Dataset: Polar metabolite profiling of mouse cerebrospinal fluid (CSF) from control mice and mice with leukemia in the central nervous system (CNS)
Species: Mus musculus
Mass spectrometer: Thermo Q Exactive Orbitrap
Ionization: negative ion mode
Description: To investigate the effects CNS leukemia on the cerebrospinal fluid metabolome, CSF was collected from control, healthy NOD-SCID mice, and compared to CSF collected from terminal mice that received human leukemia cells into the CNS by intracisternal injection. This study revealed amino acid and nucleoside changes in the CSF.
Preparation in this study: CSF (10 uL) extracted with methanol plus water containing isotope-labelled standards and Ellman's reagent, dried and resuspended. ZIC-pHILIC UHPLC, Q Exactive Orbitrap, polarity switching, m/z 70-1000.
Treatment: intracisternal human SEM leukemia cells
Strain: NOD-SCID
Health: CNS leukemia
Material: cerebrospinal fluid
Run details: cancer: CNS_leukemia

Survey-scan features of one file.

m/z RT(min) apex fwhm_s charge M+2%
108.043 9.73 8.6e5 14 - -
76.970 9.73 7.5e5 97 - -
288.084 9.73 7.2e5 14 - -
380.053 9.73 6.7e5 15 - -
426.058 9.73 6.7e5 12 - -
395.028 9.73 6.0e5 12 - -
349.023 9.73 5.8e5 26 - -
481.065 9.73 5.4e5 14 - -
214.049 9.73 5.3e5 10 - -
352.058 9.73 5.0e5 18 - -
305.071 9.73 4.8e5 13 - -
155.018 9.73 4.6e5 16 - -
378.105 9.73 4.5e5 33 - -
405.030 9.73 4.5e5 11 - -
216.052 9.73 4.3e5 6 - -
406.044 9.73 4.3e5 14 - -
435.060 9.75 8.5e5 17 - -
121.041 9.75 2.5e6 100 - -
257.030 9.75 1.3e6 27 - -
271.046 9.75 1.3e6 19 - -
295.067 9.75 9.0e5 25 - -
131.024 9.75 7.0e5 21 - -
88.012 9.75 6.3e5 14 - -
125.002 9.75 5.4e5 53 - -
219.051 9.78 1.5e6 41 - -
211.025 9.78 8.5e5 72 - -
322.078 9.78 7.4e5 40 - -
297.883 9.78 6.3e5 44 - -
273.025 9.81 5.1e6 18 1 -
339.960 9.81 4.4e6 14 1 11
405.068 9.81 4.2e6 21 1 -
304.068 9.81 3.1e6 21 - -
371.047 9.81 1.9e6 23 - -
317.052 9.81 7.0e5 23 - -
118.015 9.81 5.3e5 18 - -
186.041 9.81 4.8e5 6 - -
174.077 9.81 4.6e5 27 - -
152.060 9.83 2.7e6 13 - -
174.041 9.83 2.4e6 13 - -
316.068 9.83 9.2e5 24 - -
185.009 9.83 8.6e5 45 - -
174.088 9.83 8.3e5 13 - -
389.073 9.83 8.0e5 30 - -
197.996 9.83 6.5e5 8 - -
363.057 9.83 6.2e5 67 - -
189.041 9.83 4.7e5 16 - -
100.987 9.83 4.6e5 10 - -
133.041 9.83 4.4e5 35 - -
125.036 9.83 4.3e5 8 - -
229.036 9.85 2.4e6 15 1 -
369.047 9.86 6.6e5 23 - -
650.042 9.86 5.0e5 32 - -
431.048 9.86 4.4e5 14 - -
301.057 9.89 1.6e6 18 - -
131.083 9.89 8.7e5 13 - -
251.041 9.89 7.7e5 19 - -
333.047 9.91 4.6e6 16 - -
239.115 9.91 3.7e6 12 1 -
134.046 9.91 2.5e6 19 - -
249.062 9.91 2.5e6 16 1 -
233.030 9.91 8.9e5 19 - -
192.052 9.91 5.1e5 10 - -
234.062 9.94 6.0e5 19 - -
374.054 9.94 5.5e5 25 - -
193.035 9.97 5.1e6 13 1 -
201.041 9.97 4.1e6 18 - -
447.060 9.97 3.6e6 11 1 -
477.070 9.97 3.4e6 10 1 -
493.065 9.97 1.5e6 19 1 -
202.036 9.97 1.4e6 21 - -
362.054 9.97 1.2e6 9 - -
377.018 9.97 1.2e6 31 1 -
446.063 9.97 9.6e5 10 - -
381.105 9.97 8.4e5 32 - -
232.046 9.97 8.3e5 38 - -
476.073 9.97 7.9e5 11 - -
378.037 9.97 7.9e5 30 - -
261.025 9.97 7.7e5 18 - -
191.028 9.97 5.2e5 11 - -
505.065 9.97 5.1e5 26 - -
100.988 9.97 4.8e5 6 - -
535.075 9.97 4.6e5 13 - -
344.063 9.97 4.4e5 13 - -
425.004 9.99 3.9e6 11 - -
213.002 9.99 1.4e6 13 - -
272.041 9.99 1.2e6 26 - -
361.023 9.99 1.0e6 35 - -
502.981 9.99 9.9e5 10 - -
367.089 9.99 9.8e5 34 - -
294.994 9.99 9.5e5 11 - -
197.977 9.99 7.7e5 22 - -
135.026 9.99 7.6e5 8 - -
132.030 9.99 6.6e5 18 - -
319.079 9.99 6.5e5 29 - -
599.021 9.99 5.6e5 7 1 -
475.054 9.99 5.5e5 14 - -
508.054 9.99 4.9e5 13 - -
326.110 9.99 4.9e5 18 - -
266.060 9.99 4.6e5 8 - -
337.049 9.99 4.3e5 13 - -
405.030 10.02 2.2e6 12 1 -
188.057 10.02 1.4e6 11 - -
135.025 10.02 8.8e5 26 - -
217.016 10.02 7.7e5 16 - -
193.062 10.02 5.7e5 16 - -
230.031 10.02 5.0e5 12 - -
405.017 10.02 4.4e5 11 - -
426.006 10.04 5.4e5 11 - -
126.020 10.05 2.2e6 94 - -
118.999 10.05 2.2e6 14 - -
137.041 10.05 1.8e6 11 - -
321.083 10.05 1.4e6 32 - -
72.993 10.05 1.2e6 16 - -
465.089 10.05 1.0e6 18 1 -
75.011 10.05 7.4e5 10 - -
246.062 10.05 5.8e5 29 - -
100.987 10.05 4.9e5 10 - -
148.062 10.05 4.5e5 25 - -
221.030 10.07 1.8e6 24 - -
364.070 10.07 1.7e6 16 1 -
398.054 10.07 1.1e6 13 1 -
191.011 10.07 7.1e5 24 - -
75.011 10.07 6.5e5 8 - -
415.053 10.07 6.1e5 25 - -
102.020 10.07 5.7e5 33 - -
200.986 10.07 4.9e5 14 - -
503.055 10.09 2.1e6 13 - -
261.062 10.10 5.1e6 19 1 -
171.007 10.10 5.0e6 11 - -
297.026 10.10 2.6e6 13 - -
439.110 10.10 2.1e6 30 1 3
251.052 10.10 1.9e6 16 - -
198.041 10.10 1.6e6 19 - -
212.020 10.10 1.6e6 16 - -
144.030 10.10 1.4e6 108 - -
307.031 10.10 1.3e6 14 - -
361.042 10.10 1.2e6 21 - -
118.051 10.10 1.1e6 18 - -
403.052 10.10 1.0e6 27 - -
332.063 10.10 9.5e5 22 - -
453.089 10.10 8.3e5 15 - -
201.004 10.10 7.9e5 18 - -
346.079 10.10 7.5e5 15 - -
197.996 10.10 6.3e5 13 - -
259.057 10.10 6.0e5 11 - -
151.994 10.10 4.4e5 19 - -
181.014 10.13 1.4e6 33 - -
458.041 10.13 1.0e6 18 1 -
137.025 10.13 7.2e5 70 - -
230.067 10.13 4.7e5 13 - -
469.084 10.13 4.3e5 19 - -
291.084 10.15 2.2e6 15 1 -
153.990 10.15 5.0e5 19 - -
298.029 10.15 4.4e5 13 - -
205.036 10.18 5.6e5 11 - -
100.987 10.18 5.1e5 11 - -
421.063 10.18 4.6e5 27 - -
227.020 10.18 4.3e5 17 - -
223.046 10.20 2.3e6 11 - -
289.057 10.21 2.0e6 13 - -
189.052 10.21 1.8e6 40 - -
359.063 10.21 1.2e6 18 - -
387.058 10.21 1.1e6 27 - -
458.903 10.21 7.7e5 15 - -
197.978 10.21 7.6e5 10 - -
290.052 10.21 7.4e5 15 - -
226.036 10.21 6.4e5 11 - -
353.073 10.21 5.3e5 43 - -
125.036 10.21 5.0e5 21 - -
268.030 10.21 4.9e5 14 - -
469.121 10.21 4.9e5 11 - -
487.095 10.21 4.5e5 8 - -
417.068 10.21 4.4e5 40 - -
355.052 10.23 1.3e6 11 - -
303.036 10.23 1.2e6 20 - -
262.057 10.23 1.2e6 14 - -
371.047 10.23 1.0e6 18 - -
197.996 10.23 6.5e5 11 - -
348.058 10.23 5.0e5 16 - -
317.016 10.23 4.9e5 16 - -
186.038 10.23 4.3e5 11 - -
357.047 10.25 1.3e6 22 - -
336.047 10.26 3.5e6 54 - -
210.029 10.26 3.2e6 13 - -
141.019 10.26 2.0e6 89 - -
337.041 10.26 1.6e6 20 - -
274.105 10.26 1.5e6 11 1 -
382.080 10.26 1.3e6 11 1 -
419.083 10.26 8.5e5 22 - -
135.025 10.26 6.5e5 13 - -
413.058 10.26 5.5e5 7 - -
286.920 10.26 5.3e5 15 - -
222.062 10.28 7.0e5 13 - -
78.959 10.28 4.8e5 11 - -
206.031 10.28 4.7e5 10 - -
176.057 10.28 4.7e5 18 - -
289.020 10.30 5.3e5 12 - -
231.015 10.31 1.7e6 11 - -
380.053 10.31 1.2e6 12 - -
397.044 10.31 1.1e6 14 - -
